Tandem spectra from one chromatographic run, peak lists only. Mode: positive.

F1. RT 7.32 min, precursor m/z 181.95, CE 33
134.00, Intensität 100
133.03, Intensität 48
135.03, Intensität 38
163.93, Intensität 24
136.13, Intensität 5
163.00, Intensität 5
161.91, Intensität 3
164.97, Intensität 3

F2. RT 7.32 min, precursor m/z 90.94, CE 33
89.96, Intensität 100
90.95, Intensität 18

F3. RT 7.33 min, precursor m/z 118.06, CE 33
118.05, Intensität 100
99.86, Intensität 6
84.96, Intensität 4
71.91, Intensität 4
100.90, Intensität 3
98.83, Intensität 2
74.81, Intensität 1
89.05, Intensität 1
89.95, Intensität 1
73.91, Intensität 1

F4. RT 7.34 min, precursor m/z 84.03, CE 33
83.90, Intensität 100

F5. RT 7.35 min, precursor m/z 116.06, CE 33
83.84, Intensität 100
115.99, Intensität 69
96.98, Intensität 7
86.92, Intensität 4
87.94, Intensität 3
97.96, Intensität 3

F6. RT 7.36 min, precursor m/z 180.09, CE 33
134.04, Intensität 100
133.05, Intensität 96
162.98, Intensität 89
135.07, Intensität 33
162.03, Intensität 24
160.92, Intensität 16
132.07, Intensität 11
150.96, Intensität 8
180.04, Intensität 4
123.08, Intensität 4

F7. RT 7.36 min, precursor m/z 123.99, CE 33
106.95, Intensität 100
123.80, Intensität 73
67.93, Intensität 9
106.04, Intensität 5

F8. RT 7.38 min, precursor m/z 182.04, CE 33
134.06, Intensität 100
133.05, Intensität 48
134.99, Intensität 36
163.95, Intensität 21
163.25, Intensität 9
136.15, Intensität 5
161.92, Intensität 3
165.08, Intensität 3

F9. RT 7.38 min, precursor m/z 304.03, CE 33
287.04, Intensität 100
199.15, Intensität 22
286.29, Intensität 22
285.06, Intensität 3
110.95, Intensität 2

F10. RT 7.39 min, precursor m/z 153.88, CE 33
135.80, Intensität 100
135.13, Intensität 32
124.98, Intensität 5
106.97, Intensität 5
153.93, Intensität 5
125.96, Intensität 5
137.06, Intensität 4
108.94, Intensität 2

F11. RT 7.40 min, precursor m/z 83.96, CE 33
83.85, Intensität 100

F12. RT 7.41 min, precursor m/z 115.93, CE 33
83.87, Intensität 100
115.89, Intensität 69
96.88, Intensität 8
86.85, Intensität 4
87.82, Intensität 4
98.01, Intensität 3
99.03, Intensität 2

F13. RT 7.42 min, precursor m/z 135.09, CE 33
134.99, Intensität 100
88.97, Intensität 23
106.91, Intensität 6
117.92, Intensität 6
116.99, Intensität 6
115.89, Intensität 3
107.80, Intensität 2
72.88, Intensität 1
88.11, Intensität 1
90.92, Intensität 1

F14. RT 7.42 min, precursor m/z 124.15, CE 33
106.88, Intensität 100
123.94, Intensität 64
67.90, Intensität 8
105.99, Intensität 7

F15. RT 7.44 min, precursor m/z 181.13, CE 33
133.91, Intensität 100
132.99, Intensität 63
134.97, Intensität 33
162.97, Intensität 18
161.94, Intensität 6
135.90, Intensität 5
163.98, Intensität 4
131.93, Intensität 3
160.85, Intensität 3

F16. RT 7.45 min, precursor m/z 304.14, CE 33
286.92, Intensität 100
199.15, Intensität 20
286.22, Intensität 17
110.98, Intensität 2

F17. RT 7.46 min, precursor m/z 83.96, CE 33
83.85, Intensität 100

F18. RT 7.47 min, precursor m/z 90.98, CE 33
90.91, Intensität 100
61.96, Intensität 3

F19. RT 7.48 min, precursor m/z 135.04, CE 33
135.05, Intensität 100
88.89, Intensität 21
106.92, Intensität 6
116.83, Intensität 6
117.89, Intensität 5
115.86, Intensität 3
107.91, Intensität 1
88.15, Intensität 1
73.92, Intensität 1
73.02, Intensität 1

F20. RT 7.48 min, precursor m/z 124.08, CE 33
107.01, Intensität 100
123.90, Intensität 73
67.90, Intensität 8
106.12, Intensität 5
94.97, Intensität 2

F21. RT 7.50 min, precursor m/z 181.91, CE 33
134.07, Intensität 100
133.02, Intensität 48
135.06, Intensität 39
163.90, Intensität 18
163.13, Intensität 7
136.09, Intensität 5
162.06, Intensität 3
165.04, Intensität 3

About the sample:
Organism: Nicotiana tabacum
Run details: material: leaf; method: LC-MS positive ion mode, Thermo LTQ; strain: White Burley
Data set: M-CMV infected Nicotiana tabacum
